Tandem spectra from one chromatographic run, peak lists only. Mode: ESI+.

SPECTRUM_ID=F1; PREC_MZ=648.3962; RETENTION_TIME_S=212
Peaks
87.0422:507,
89.0589:426,
107.0693:321,
133.0861:1814,
155.1026:950,
177.1120:933,
199.1270:426,
305.1720:350,
335.1841:845,
337.0509:391,
337.1038:10000,
337.1913:437,
338.1089:1131,
645.8911:391
$$$$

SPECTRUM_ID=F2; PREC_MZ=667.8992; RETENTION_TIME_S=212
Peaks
89.0618:3125,
133.0842:2458,
166.0886:2375,
267.1534:1708,
274.1735:1708,
309.1526:1542,
317.6950:1583,
353.0809:2208,
381.0857:2042,
581.6464:2084,
656.9245:1792,
659.3819:3916,
665.3494:1625,
667.8958:10000
$$$$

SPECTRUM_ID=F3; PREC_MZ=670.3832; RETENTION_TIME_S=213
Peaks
89.0586:2932,
102.0678:1300,
133.0872:1749,
166.0915:969,
177.0816:1064,
177.1087:1537,
265.1584:1040,
337.1115:1111,
353.1999:1040,
365.1342:1158,
442.1589:1182,
667.8934:2222,
668.3940:1252,
670.3766:10000
$$$$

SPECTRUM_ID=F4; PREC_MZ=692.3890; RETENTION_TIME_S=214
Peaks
89.0603:572,
133.0853:870,
149.0622:500,
166.0928:811,
210.1136:870,
254.1446:977,
351.1979:679,
379.1791:512,
681.3912:858,
688.3858:620,
689.3849:548,
689.9100:3230,
690.4108:2312,
692.3926:10000
$$$$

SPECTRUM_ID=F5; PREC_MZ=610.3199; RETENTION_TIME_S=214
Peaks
117.0926:889,
133.0830:1333,
166.0889:1172,
177.1122:1333,
293.1707:950,
331.1651:889,
365.1275:828,
412.1430:1050,
599.3114:869,
606.6518:1718,
607.2400:848,
607.3116:2141,
607.8369:2323,
610.3210:10000
$$$$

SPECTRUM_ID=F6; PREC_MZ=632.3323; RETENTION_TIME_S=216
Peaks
89.0602:1453,
179.0791:955,
184.0740:1370,
247.0571:913,
254.1481:872,
337.1034:1598,
357.1046:851,
409.1090:1224,
469.5345:892,
481.2588:892,
582.3495:851,
629.2661:892,
630.3618:1930,
632.3306:10000
$$$$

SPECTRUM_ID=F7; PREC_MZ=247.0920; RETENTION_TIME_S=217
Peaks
119.0878:678,
131.1384:1051,
151.0410:644,
190.0254:542,
220.0961:949,
225.0047:678,
226.0760:678,
226.1132:1051,
234.1076:814,
245.0966:610,
247.0912:10000
$$$$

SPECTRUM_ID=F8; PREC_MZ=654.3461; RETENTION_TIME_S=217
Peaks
194.0913:235,
233.0775:230,
335.1816:280,
337.1047:10000,
338.1096:1846,
339.1090:230,
651.8642:578,
652.3583:799,
654.3457:2252
$$$$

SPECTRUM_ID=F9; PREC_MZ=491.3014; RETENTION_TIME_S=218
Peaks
80.0547:1254,
87.0425:1519,
89.0596:10000,
102.0682:2773,
124.0802:3665,
125.0974:1683,
133.0854:3037,
155.0947:2705,
177.1136:4224,
321.2079:1320,
337.1048:1486,
347.0203:1320,
367.1423:1320,
369.1066:1387
$$$$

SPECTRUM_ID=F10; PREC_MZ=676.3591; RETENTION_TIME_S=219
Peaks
133.0856:1466,
145.0489:1152,
163.0756:1492,
277.1325:1204,
335.1837:1702,
337.1072:4895,
338.1066:1727,
365.1364:10000,
365.1908:1309,
366.1443:4241,
581.1934:1832,
673.9042:1859,
674.3773:4319,
676.3512:5630
$$$$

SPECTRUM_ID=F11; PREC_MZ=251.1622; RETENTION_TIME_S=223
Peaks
135.0668:833,
152.0932:525,
165.1063:648,
174.9899:587,
181.9615:1266,
189.0779:1266,
189.1631:587,
194.1233:679,
207.1786:525,
233.1513:617,
251.1590:10000
$$$$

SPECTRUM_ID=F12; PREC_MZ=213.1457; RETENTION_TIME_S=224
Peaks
82.0739:719,
93.0714:719,
95.0478:1137,
99.0412:696,
105.0348:836,
109.1047:859,
150.0644:1671,
176.1556:626,
181.2297:1392,
182.0539:836,
194.1620:1183,
208.1344:882,
210.0993:789,
213.1454:10000
$$$$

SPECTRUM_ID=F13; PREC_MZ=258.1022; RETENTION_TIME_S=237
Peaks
105.0333:1741,
117.0890:704,
160.9908:1418,
163.0750:3147,
164.0796:1316,
179.0007:2256,
197.0132:4905,
197.0824:1504,
198.0138:685,
206.0876:1541,
215.0226:6768,
233.0329:692,
240.1291:637,
258.1002:10000
$$$$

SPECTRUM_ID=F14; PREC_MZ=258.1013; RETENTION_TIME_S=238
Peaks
105.0332:1727,
117.0906:497,
154.0749:570,
160.9902:504,
163.0759:1699,
164.0789:1022,
179.0013:2002,
197.0120:2559,
197.0831:2402,
206.0885:2312,
209.0648:452,
215.0226:4636,
216.0306:493,
258.1024:10000
$$$$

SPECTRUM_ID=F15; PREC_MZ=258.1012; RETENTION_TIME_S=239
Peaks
105.0327:2686,
106.0359:913,
117.0921:1343,
149.0582:975,
160.9900:1571,
163.0746:2695,
164.0795:2467,
197.0115:3838,
197.0846:2388,
206.0878:1571,
209.0673:922,
215.0221:4758,
239.1239:807,
258.1007:10000
$$$$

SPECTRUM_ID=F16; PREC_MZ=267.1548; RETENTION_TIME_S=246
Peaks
95.0821:401,
97.0292:490,
109.0614:519,
143.0940:401,
166.1027:430,
191.0137:460,
191.1447:386,
193.1580:371,
207.1168:371,
208.1443:475,
247.2208:490,
255.1387:608,
264.2579:386,
267.1551:10000
$$$$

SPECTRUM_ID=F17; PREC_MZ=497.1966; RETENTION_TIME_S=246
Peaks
95.0495:677,
118.0699:706,
193.1593:605,
259.0957:2537,
261.0496:764,
261.1084:10000,
262.1129:2551,
306.2090:720,
316.2352:620,
377.1630:1440,
378.1736:677,
437.1785:908,
495.3317:720,
497.1998:5029
$$$$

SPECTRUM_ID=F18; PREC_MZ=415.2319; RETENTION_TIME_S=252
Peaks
107.0884:1299,
125.0962:1808,
149.0592:1158,
149.0849:1017,
175.1144:1187,
189.1076:1017,
227.1300:2571,
230.1213:1356,
261.1045:1694,
297.1434:1158,
396.1262:1158,
397.2171:1017,
413.2485:1780,
415.2353:10000
$$$$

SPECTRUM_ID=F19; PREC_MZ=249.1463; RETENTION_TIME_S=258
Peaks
119.0828:648,
136.0844:587,
145.0985:1389,
152.0630:957,
157.1038:957,
173.0215:617,
188.0682:957,
190.1609:679,
201.0377:617,
209.0494:710,
225.0774:771,
245.0686:617,
247.0008:864,
249.1447:10000
$$$$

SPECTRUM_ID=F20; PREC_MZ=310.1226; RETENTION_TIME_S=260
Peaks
100.0217:4365,
116.0174:2627,
118.0323:3254,
149.0575:379,
166.9558:10000,
184.9667:1111,
197.9998:785,
223.0160:1799,
254.0649:609,
265.1806:459,
279.0790:970,
293.1754:335,
308.1921:741,
310.1248:3079
$$$$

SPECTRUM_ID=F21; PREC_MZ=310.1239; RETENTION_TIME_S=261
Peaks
95.0854:661,
100.0211:2717,
102.0248:453,
116.0160:3208,
118.0308:2620,
143.1001:404,
166.9563:10000,
167.9611:477,
168.9506:428,
223.0166:1505,
254.0572:722,
273.1946:514,
308.2061:869,
310.1235:1702
$$$$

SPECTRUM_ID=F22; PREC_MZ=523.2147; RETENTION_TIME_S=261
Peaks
161.1299:1740,
217.1203:1188,
232.0743:1014,
248.1636:1044,
262.1136:1130,
309.0635:1072,
427.0630:1014,
463.2010:3159,
464.1916:1246,
485.2412:1072,
507.4931:1826,
521.3033:1768,
521.3470:3508,
523.2118:10000
$$$$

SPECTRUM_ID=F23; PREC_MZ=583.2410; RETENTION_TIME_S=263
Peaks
201.1302:942,
337.1042:2299,
343.1564:989,
379.2188:942,
403.1708:1954,
418.6973:1058,
463.1940:3171,
523.2108:5288,
524.2274:1196,
580.2836:1379,
580.3503:2092,
581.2261:1196,
581.3673:3057,
583.2469:10000
$$$$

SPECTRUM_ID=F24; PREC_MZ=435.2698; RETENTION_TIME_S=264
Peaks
121.0984:1313,
145.1010:869,
195.1461:980,
223.1005:847,
250.1316:735,
277.1293:1047,
279.1322:1025,
315.1971:913,
383.1945:757,
387.0496:779,
416.1720:757,
433.2166:2939,
433.2554:4722,
435.2665:10000
$$$$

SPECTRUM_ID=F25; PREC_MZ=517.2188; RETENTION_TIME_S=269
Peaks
95.0489:887,
142.9372:10000,
144.9378:1149,
160.9465:1044,
172.1530:809,
261.1128:836,
280.1639:940,
398.2786:1044,
428.4336:887,
455.1970:992,
490.6768:836,
514.1785:836,
514.3656:1749,
517.2197:7310
$$$$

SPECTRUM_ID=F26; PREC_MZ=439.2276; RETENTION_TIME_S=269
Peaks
133.1074:1093,
191.0988:1093,
195.1030:1093,
204.1743:1126,
252.1675:1159,
267.2138:1292,
268.0663:1126,
277.2016:1722,
398.2722:1887,
411.1955:1126,
420.2875:1292,
437.2548:2749,
437.2904:2285,
439.2291:10000
$$$$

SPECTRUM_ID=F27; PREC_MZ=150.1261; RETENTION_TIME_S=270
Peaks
78.0433:122,
105.0334:663,
106.0364:134,
123.0975:128,
133.0220:134,
134.0995:280,
135.1028:1027,
136.1073:140,
138.0016:164,
140.9522:134,
150.1266:10000
$$$$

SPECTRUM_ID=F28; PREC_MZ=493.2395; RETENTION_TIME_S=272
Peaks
177.0885:919,
216.1246:1351,
249.1059:1189,
267.1485:1000,
325.2226:892,
354.1055:838,
359.1266:919,
379.2205:1298,
416.1784:838,
436.3357:1378,
447.1289:865,
491.2524:2676,
491.2986:2000,
493.2418:10000
$$$$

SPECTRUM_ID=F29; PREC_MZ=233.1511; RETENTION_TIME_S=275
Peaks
105.0335:2029,
121.0849:769,
123.1163:1119,
128.9899:805,
150.0626:1189,
163.0302:1329,
181.0287:700,
215.0133:595,
218.0355:909,
221.1100:1154,
228.9619:980,
233.1534:10000
$$$$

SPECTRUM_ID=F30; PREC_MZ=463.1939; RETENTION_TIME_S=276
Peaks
177.1230:735,
215.0355:542,
251.1152:522,
263.1489:542,
273.1612:619,
318.2033:522,
402.0950:522,
407.2066:561,
408.0567:600,
449.2803:522,
460.2957:561,
461.2027:1760,
461.3123:754,
463.1944:10000
$$$$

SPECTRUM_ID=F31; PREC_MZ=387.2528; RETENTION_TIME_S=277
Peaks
86.8894:1381,
109.0642:1414,
161.0888:1616,
163.1115:1582,
247.0636:1346,
251.8119:1852,
261.2005:1145,
323.2357:3064,
324.2383:1414,
351.2245:1750,
369.2457:10000,
370.2451:1414,
385.1176:1683,
387.2558:5757
$$$$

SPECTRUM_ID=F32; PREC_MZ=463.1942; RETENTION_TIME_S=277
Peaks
121.0725:424,
123.0409:521,
171.0046:347,
193.1384:309,
249.1918:347,
261.1111:367,
345.1369:328,
347.1089:897,
444.3026:357,
451.2278:309,
460.2753:347,
461.2031:386,
461.2765:848,
463.1945:10000
$$$$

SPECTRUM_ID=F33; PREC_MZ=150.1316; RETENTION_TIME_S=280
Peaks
95.0436:188,
105.0330:1493,
120.0829:173,
122.1029:130,
130.0502:260,
134.0926:202,
135.1039:844,
150.1277:10000
$$$$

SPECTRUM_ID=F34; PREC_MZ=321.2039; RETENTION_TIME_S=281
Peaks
98.1050:973,
101.0595:730,
133.1010:649,
183.0220:1054,
198.9882:676,
206.0879:973,
219.0624:622,
235.0541:649,
272.0748:892,
288.1570:1108,
300.1531:622,
319.1058:730,
319.1852:3892,
321.2031:10000
$$$$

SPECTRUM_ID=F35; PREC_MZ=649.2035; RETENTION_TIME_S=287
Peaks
194.1396:294,
277.0022:336,
320.1258:224,
321.2080:287,
332.6992:280,
333.2103:238,
335.0880:1301,
336.0959:538,
337.1053:10000,
338.1045:1902,
339.1102:602,
407.2066:231,
435.1753:238,
647.3394:259
$$$$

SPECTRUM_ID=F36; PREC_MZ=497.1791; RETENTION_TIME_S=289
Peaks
123.0827:1242,
215.1787:1209,
229.1245:1569,
233.0747:3169,
261.1107:4443,
261.1952:1307,
264.2476:1078,
332.1456:1405,
341.1395:1111,
343.2330:1144,
381.0960:1863,
495.1999:1471,
495.3189:1307,
497.1734:10000
$$$$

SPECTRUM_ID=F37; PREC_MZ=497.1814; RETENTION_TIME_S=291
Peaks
171.1171:811,
187.0564:574,
253.1408:591,
261.1086:912,
277.0688:895,
301.0298:625,
308.2357:642,
326.0929:540,
357.1707:845,
409.2266:574,
463.2596:997,
495.2940:861,
495.3257:726,
497.1783:10000
$$$$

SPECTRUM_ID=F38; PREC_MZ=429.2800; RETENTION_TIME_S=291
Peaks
116.0742:856,
135.1152:856,
185.0622:802,
189.1065:802,
233.2349:909,
246.8289:829,
268.0996:829,
287.1290:829,
349.1550:802,
359.2254:802,
393.2890:1283,
427.1962:856,
427.2534:1203,
429.2813:10000
$$$$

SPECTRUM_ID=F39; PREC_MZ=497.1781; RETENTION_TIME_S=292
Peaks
105.0683:802,
144.0921:989,
152.0722:909,
258.1535:856,
261.1063:1925,
277.0683:1604,
349.2328:989,
380.9642:989,
391.1827:883,
400.0917:856,
436.6761:829,
495.1752:1471,
495.3031:856,
497.1829:10000
$$$$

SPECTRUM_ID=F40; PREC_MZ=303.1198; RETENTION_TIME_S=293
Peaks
134.1004:445,
136.0625:539,
138.9997:398,
145.1008:609,
146.9998:773,
149.0637:1522,
161.0916:632,
163.0332:1288,
180.1066:539,
181.0927:539,
234.0748:515,
247.0667:468,
269.1021:539,
303.1233:10000
$$$$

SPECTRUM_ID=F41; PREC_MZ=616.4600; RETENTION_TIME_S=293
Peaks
117.0892:1477,
135.0817:1477,
137.0528:1561,
224.1013:1561,
277.1809:2617,
303.1165:3840,
313.0786:1561,
337.1031:10000,
338.1130:2194,
379.1141:1519,
601.3558:1434,
613.2836:1898,
613.3160:3081,
616.4557:1941
$$$$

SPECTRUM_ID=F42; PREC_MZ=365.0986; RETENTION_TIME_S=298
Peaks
90.0771:424,
93.0707:363,
125.0925:581,
158.9668:351,
175.1446:412,
179.0877:412,
211.1025:448,
243.0942:436,
260.1810:351,
279.1337:400,
307.0951:569,
348.2420:388,
363.2236:969,
365.1019:10000
$$$$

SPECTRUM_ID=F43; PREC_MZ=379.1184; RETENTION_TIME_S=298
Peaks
85.0680:523,
112.0888:867,
139.0439:794,
168.0982:505,
171.1201:487,
193.0842:505,
218.8845:451,
231.2166:451,
276.0909:523,
331.0527:560,
369.8260:776,
377.2021:487,
377.2258:740,
379.1147:10000
$$$$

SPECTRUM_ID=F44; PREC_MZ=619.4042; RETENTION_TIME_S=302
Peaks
135.0785:1377,
372.1804:987,
389.1678:1065,
395.1475:1013,
425.2726:1117,
426.4594:1091,
455.3526:1870,
470.2376:857,
581.3241:1013,
599.3405:1065,
615.7552:1091,
617.3511:1065,
617.3727:1117,
619.4067:10000
$$$$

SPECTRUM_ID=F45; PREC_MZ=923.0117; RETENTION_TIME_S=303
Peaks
247.9323:1804,
250.9124:641,
321.9296:2795,
433.9492:787,
437.1976:787,
451.9543:792,
453.9477:975,
545.9579:975,
565.9575:2419,
566.9606:636,
677.9779:4026,
789.9901:6336,
790.9940:871,
923.0128:10000
$$$$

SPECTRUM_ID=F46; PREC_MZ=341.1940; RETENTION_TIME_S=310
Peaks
92.0630:829,
105.0336:1981,
105.0729:737,
109.0976:737,
149.0611:829,
151.0635:760,
163.0753:4653,
187.0763:692,
269.1340:1567,
282.0446:692,
339.1093:1705,
339.1745:1613,
339.2500:991,
341.1927:10000
$$$$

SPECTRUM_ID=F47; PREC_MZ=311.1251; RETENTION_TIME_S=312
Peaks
99.0796:2641,
121.0950:2547,
123.0439:3115,
137.1010:3492,
142.9364:10000,
235.2102:2641,
273.1845:2170,
277.2188:3775,
300.1277:3492,
302.1646:3115,
309.1356:3397,
309.1978:2264,
309.2375:3020,
309.2904:3209
$$$$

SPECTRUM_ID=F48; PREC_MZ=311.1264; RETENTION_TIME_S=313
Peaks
130.9994:308,
139.1096:394,
142.9354:2089,
151.1112:377,
167.1143:445,
173.1166:625,
203.0359:274,
222.1758:394,
291.1909:403,
293.2068:471,
294.2136:342,
294.2407:300,
295.2314:565,
311.1248:10000
$$$$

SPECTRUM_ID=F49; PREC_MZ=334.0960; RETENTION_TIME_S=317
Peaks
105.0339:1054,
149.0594:10000,
150.0630:1558,
197.0133:324,
215.0210:381,
334.0967:1742
$$$$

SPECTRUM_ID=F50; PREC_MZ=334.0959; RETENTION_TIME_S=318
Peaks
105.0331:1135,
149.0592:10000,
150.0625:1423,
179.0019:211,
197.0110:233,
215.0224:404,
334.0969:2542
$$$$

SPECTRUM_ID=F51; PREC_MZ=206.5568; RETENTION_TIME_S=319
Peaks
77.0371:450,
95.0489:881,
105.0110:594,
105.0341:10000,
106.0363:1475,
113.9679:665,
123.0779:468,
150.9804:1205,
160.9930:1115,
179.0011:2681,
179.0811:468,
195.0484:953,
197.0146:1709,
204.0595:486
$$$$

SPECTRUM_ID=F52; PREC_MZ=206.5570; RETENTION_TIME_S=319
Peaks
77.0402:658,
95.0493:658,
105.0334:10000,
105.8540:608,
106.0355:861,
113.9641:608,
160.9962:810,
165.1162:1215,
168.9986:608,
178.9706:582,
179.0000:1519,
195.0479:3113,
197.0073:1823,
204.0506:3442
$$$$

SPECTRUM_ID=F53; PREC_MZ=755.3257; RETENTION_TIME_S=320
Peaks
299.2569:3350,
337.1072:5723,
338.0072:513,
338.1062:1663,
381.1257:538,
422.2743:709,
440.2771:3948,
441.2107:10000,
441.2823:1284,
442.2151:2764,
444.2151:501,
445.2343:501,
753.4123:611,
753.4621:868
$$$$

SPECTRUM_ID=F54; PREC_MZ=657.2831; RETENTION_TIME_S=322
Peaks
287.0948:465,
295.1568:452,
337.1032:10000,
338.1056:8447,
339.0654:584,
339.1094:8262,
339.2369:478,
340.1097:4250,
340.2381:465,
343.1595:2922,
344.1664:810,
395.1991:611,
655.2622:465,
655.3575:491
$$$$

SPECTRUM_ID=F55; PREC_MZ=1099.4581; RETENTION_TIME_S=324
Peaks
181.1042:430,
299.1813:448,
417.2538:565,
537.3120:448,
799.3661:520,
859.3681:618,
919.3923:1013,
920.4034:825,
979.4351:762,
980.4123:403,
981.4272:412,
1039.4425:1030,
1040.4456:511,
1099.4650:10000
$$$$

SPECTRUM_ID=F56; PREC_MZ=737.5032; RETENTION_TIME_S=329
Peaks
219.1436:259,
227.0887:259,
305.0396:224,
337.1091:259,
365.1333:392,
399.2187:301,
410.2198:231,
425.2069:399,
563.8604:245,
589.0539:252,
614.5612:238,
734.3256:566,
735.3569:322,
737.5022:10000
$$$$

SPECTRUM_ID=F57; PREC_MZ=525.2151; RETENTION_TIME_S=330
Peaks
105.0298:407,
217.1497:578,
253.1396:605,
259.1413:434,
261.1119:1379,
305.0987:2786,
327.1933:473,
372.2492:434,
403.1742:775,
409.1204:959,
415.6668:552,
487.3359:460,
507.2743:421,
525.2111:10000
$$$$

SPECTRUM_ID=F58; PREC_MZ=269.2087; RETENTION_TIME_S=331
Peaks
107.0878:485,
191.1629:444,
209.2284:646,
212.0736:444,
231.0556:444,
233.0874:667,
240.1126:788,
247.0892:586,
248.1459:909,
249.0604:687,
251.1983:707,
265.0795:728,
267.0775:404,
269.2124:10000
$$$$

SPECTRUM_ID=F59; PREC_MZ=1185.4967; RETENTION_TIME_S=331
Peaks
155.0698:1646,
503.2907:440,
564.3165:440,
729.3885:507,
825.3643:651,
885.3887:498,
946.3904:498,
1005.4210:622,
1006.4330:660,
1065.4575:1033,
1066.4462:842,
1125.4766:1503,
1126.4720:919,
1185.4974:10000
$$$$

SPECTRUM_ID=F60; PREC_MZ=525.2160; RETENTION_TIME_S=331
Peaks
105.0325:539,
119.0793:485,
149.0626:593,
157.0845:620,
269.2315:526,
305.0983:930,
360.3274:526,
370.1339:580,
403.1783:1011,
409.1217:984,
410.1321:580,
459.7385:553,
507.3805:512,
525.2090:10000
$$$$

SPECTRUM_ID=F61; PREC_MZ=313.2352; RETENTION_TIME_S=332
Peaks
105.0344:842,
111.1208:214,
141.1231:214,
149.0356:331,
149.0593:10000,
150.0632:408,
249.0647:627,
253.1400:1356,
292.0938:209,
293.2095:2178,
294.2132:316,
301.1110:275,
311.2227:337,
313.2340:7710
$$$$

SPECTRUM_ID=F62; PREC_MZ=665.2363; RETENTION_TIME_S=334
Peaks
318.1029:217,
337.1044:4077,
338.1118:1216,
351.0744:363,
351.1195:10000,
352.1234:2135,
353.1200:243,
663.3310:239
$$$$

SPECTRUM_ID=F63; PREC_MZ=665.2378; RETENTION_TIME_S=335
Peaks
337.1059:9087,
338.1076:2556,
339.1123:540,
351.1200:10000,
352.1243:3049,
353.1297:317,
663.3270:230,
663.4244:245
$$$$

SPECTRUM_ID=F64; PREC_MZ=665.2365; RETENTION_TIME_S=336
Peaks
335.1291:202,
337.1055:7832,
338.1078:1625,
339.1096:487,
351.1202:10000,
352.1233:2661,
353.1265:261
$$$$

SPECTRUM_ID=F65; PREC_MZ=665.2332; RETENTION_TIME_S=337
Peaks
133.0832:449,
335.1222:345,
337.0530:298,
337.1048:8604,
338.1092:1199,
351.1203:10000,
352.0889:293,
352.1239:1691,
353.1293:345,
663.3497:203,
663.4298:1169
$$$$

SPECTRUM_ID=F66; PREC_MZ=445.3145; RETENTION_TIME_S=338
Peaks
121.1033:539,
260.9879:226,
262.0697:275,
267.1748:226,
288.0727:255,
330.9970:265,
337.1013:451,
363.8608:392,
380.8406:265,
409.3553:314,
443.1526:539,
443.2642:284,
443.3206:323,
445.3131:10000
$$$$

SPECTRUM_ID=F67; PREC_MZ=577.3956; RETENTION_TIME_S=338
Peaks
102.0664:638,
133.0857:1835,
147.0792:973,
166.0916:1053,
219.0970:814,
261.1086:2361,
322.1479:686,
337.1020:7656,
338.1063:1356,
365.1353:877,
368.1408:622,
575.3123:1339,
575.3624:877,
577.3909:10000
$$$$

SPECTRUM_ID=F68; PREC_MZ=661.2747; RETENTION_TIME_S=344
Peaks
189.1161:563,
218.9244:673,
259.1629:641,
291.0967:1127,
319.2237:657,
335.1295:657,
337.1051:8276,
338.1132:1267,
345.1798:1033,
345.2630:563,
346.1794:626,
347.1569:10000,
348.1588:1815,
349.1605:908
$$$$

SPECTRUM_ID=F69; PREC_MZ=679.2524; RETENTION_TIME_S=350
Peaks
337.1036:10000,
338.1085:1479,
365.1347:5024,
366.1404:1168,
676.4007:291,
676.9052:491,
677.4097:225
$$$$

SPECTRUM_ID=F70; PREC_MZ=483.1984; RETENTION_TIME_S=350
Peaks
133.0792:514,
145.1034:544,
188.1002:574,
200.9685:574,
233.0677:634,
308.2959:801,
313.2751:1012,
339.2781:891,
340.2908:559,
462.2853:801,
480.1989:1238,
480.3169:665,
481.2234:2749,
483.1989:10000
$$$$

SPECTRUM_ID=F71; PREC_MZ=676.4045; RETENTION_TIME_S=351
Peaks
337.1038:10000,
338.1075:1388,
365.1356:6646,
366.1415:912,
676.4099:594
$$$$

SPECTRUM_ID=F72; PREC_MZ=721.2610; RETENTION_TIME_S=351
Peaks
121.0685:720,
163.0746:2131,
175.0588:310,
346.0808:355,
356.3493:364,
363.2091:328,
365.1367:10000,
366.1397:2795,
379.1137:5581,
380.1159:1166,
381.1120:738,
515.6200:319,
718.4630:374,
719.3963:346
$$$$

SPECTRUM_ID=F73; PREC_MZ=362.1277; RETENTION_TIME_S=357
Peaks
105.0331:2264,
163.0750:10000,
164.0781:1525,
215.0222:231,
301.1098:220,
362.1277:1073
$$$$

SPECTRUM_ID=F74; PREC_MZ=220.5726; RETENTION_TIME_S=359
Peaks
97.1034:733,
105.0334:10000,
106.0395:945,
150.9820:1537,
151.9836:733,
163.0737:3972,
164.0878:922,
179.0005:1820,
197.0136:2954,
198.0128:756,
209.0652:2175,
215.0236:3806,
216.0216:1017,
218.0708:2766
$$$$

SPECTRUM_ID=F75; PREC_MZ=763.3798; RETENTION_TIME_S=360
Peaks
146.9801:349,
221.0562:388,
321.1439:1026,
365.1366:2607,
366.1364:547,
399.1118:421,
417.2261:321,
419.1871:393,
421.1747:376,
421.2310:10000,
422.2351:1509,
423.0936:429,
435.0873:307,
437.0874:326
$$$$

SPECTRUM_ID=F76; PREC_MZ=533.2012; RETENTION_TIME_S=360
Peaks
105.0334:886,
163.0750:2076,
179.0019:291,
197.0121:442,
215.0220:308,
301.1083:456,
362.1277:10000,
363.1323:1021,
364.1241:296,
399.1106:1147,
400.1126:272,
503.1389:1401,
504.1404:614,
521.1476:713
$$$$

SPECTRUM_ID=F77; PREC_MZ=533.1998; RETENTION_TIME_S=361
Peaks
105.0328:908,
160.9913:237,
163.0752:1350,
179.0004:254,
197.0124:482,
215.0228:346,
301.1096:327,
362.1282:10000,
363.1312:924,
399.1101:771,
503.1372:1456,
504.1404:324,
521.1461:650,
522.1436:230
$$$$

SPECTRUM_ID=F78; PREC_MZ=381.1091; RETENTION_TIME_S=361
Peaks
95.0847:885,
109.0994:767,
119.0857:620,
146.1062:649,
168.1446:737,
203.1789:708,
233.1854:914,
264.2680:1268,
273.0966:620,
295.2434:679,
306.0717:885,
321.2569:885,
379.2442:1180,
381.1125:10000
$$$$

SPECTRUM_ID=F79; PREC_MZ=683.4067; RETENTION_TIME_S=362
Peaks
89.0596:1290,
133.0848:1086,
177.1131:842,
337.1035:2155,
338.1072:1450,
365.1360:8760,
366.1400:6606,
367.1405:1876,
451.2342:671,
495.2638:620,
680.1091:796,
680.4484:614,
681.7488:2268,
683.4025:10000
$$$$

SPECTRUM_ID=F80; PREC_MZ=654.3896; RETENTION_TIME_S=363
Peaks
89.0589:1383,
133.0847:1040,
144.0751:523,
177.1113:672,
188.1038:488,
247.2059:517,
291.2341:511,
646.7311:495,
647.0504:590,
647.3887:492,
652.0433:533,
652.3990:3167,
652.7321:2953,
654.3854:10000
$$$$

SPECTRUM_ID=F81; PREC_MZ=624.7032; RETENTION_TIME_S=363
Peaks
89.0595:914,
133.0855:1020,
166.0901:612,
177.1115:403,
254.1431:356,
291.2303:332,
365.1360:10000,
366.1408:1484,
367.1396:442,
407.2009:358,
617.3751:432,
621.7274:358,
623.0483:1415,
624.7003:6855
$$$$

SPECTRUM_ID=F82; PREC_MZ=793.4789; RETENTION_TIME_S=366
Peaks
89.0595:323,
131.0716:121,
133.0853:456,
177.1125:401,
221.1377:196,
247.2054:199,
495.2560:123,
782.4904:243,
782.9875:179,
789.5176:162,
790.4726:125,
790.9979:3010,
791.5013:3074,
793.4766:10000
$$$$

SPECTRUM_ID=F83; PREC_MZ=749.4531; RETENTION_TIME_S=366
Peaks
89.0593:545,
133.0849:560,
177.1130:373,
221.1372:246,
243.1518:204,
247.2066:209,
291.2314:276,
407.2007:161,
706.4008:185,
738.4613:184,
738.9604:254,
746.9739:2656,
747.4737:2450,
749.4498:10000
$$$$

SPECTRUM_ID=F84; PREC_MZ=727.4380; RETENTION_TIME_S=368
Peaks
89.0592:382,
133.0856:502,
177.1122:285,
221.1386:182,
247.2060:248,
291.2326:209,
407.2035:132,
451.2256:138,
684.3853:129,
716.4442:220,
716.9476:193,
724.9587:2408,
725.4597:1903,
727.4370:10000
$$$$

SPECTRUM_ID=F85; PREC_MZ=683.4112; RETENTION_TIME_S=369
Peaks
89.0599:351,
121.0648:117,
133.0857:382,
177.1124:316,
199.1261:133,
221.1381:228,
243.1526:186,
247.2050:126,
291.2314:151,
672.4195:284,
672.9207:232,
680.9332:2634,
681.4349:2042,
683.4105:10000
$$$$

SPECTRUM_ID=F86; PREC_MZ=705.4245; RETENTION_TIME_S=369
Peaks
89.0601:384,
133.0849:494,
177.1122:346,
221.1382:216,
247.2049:208,
291.2314:205,
365.1355:358,
451.2346:137,
551.3050:121,
694.4324:200,
694.9335:180,
702.9457:2242,
703.4475:1807,
705.4241:10000
$$$$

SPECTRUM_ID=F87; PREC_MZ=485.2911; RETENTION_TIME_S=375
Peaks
85.1007:1014,
89.0585:605,
108.0870:193,
127.1460:449,
133.0858:460,
177.1093:215,
188.1030:197,
221.1400:263,
247.1989:226,
411.2298:514,
474.7990:248,
482.2818:408,
483.3387:237,
485.2912:10000
$$$$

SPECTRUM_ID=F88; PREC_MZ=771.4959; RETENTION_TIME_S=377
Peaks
133.0847:165,
167.1032:165,
318.7057:199,
341.2049:208,
376.2040:180,
397.2668:168,
685.3954:190,
734.4482:298,
734.9511:320,
767.4852:320,
768.9869:183,
769.3683:289,
769.4756:302,
771.4864:10000
$$$$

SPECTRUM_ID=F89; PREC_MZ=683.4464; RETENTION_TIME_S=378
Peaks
133.0836:1788,
215.0860:1670,
365.1375:3758,
366.1388:3479,
385.1763:10000,
386.1803:2943,
435.2199:1909,
451.2308:1252,
597.3237:2445,
598.3333:2087,
646.3876:1153,
680.4912:1252,
680.9424:1710,
681.4434:2644
$$$$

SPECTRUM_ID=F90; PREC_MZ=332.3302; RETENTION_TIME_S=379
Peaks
91.0541:2015,
92.0558:184,
105.0334:286,
116.9930:211,
133.0672:245,
149.0588:2097,
150.0582:204,
215.0276:143,
219.1338:286,
240.2695:3152,
241.2739:395,
242.2731:150,
255.0373:204,
332.3333:10000
$$$$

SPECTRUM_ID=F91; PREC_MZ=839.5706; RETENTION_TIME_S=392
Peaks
89.0580:98,
133.0837:66,
835.6275:228,
836.6170:167,
839.5711:10000
$$$$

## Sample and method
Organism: Homo sapiens
Instrument: maXis
Sample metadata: material: feces
Project: Danone fermentation study
Tags: fecal, fermentation, fermented foods
MassIVE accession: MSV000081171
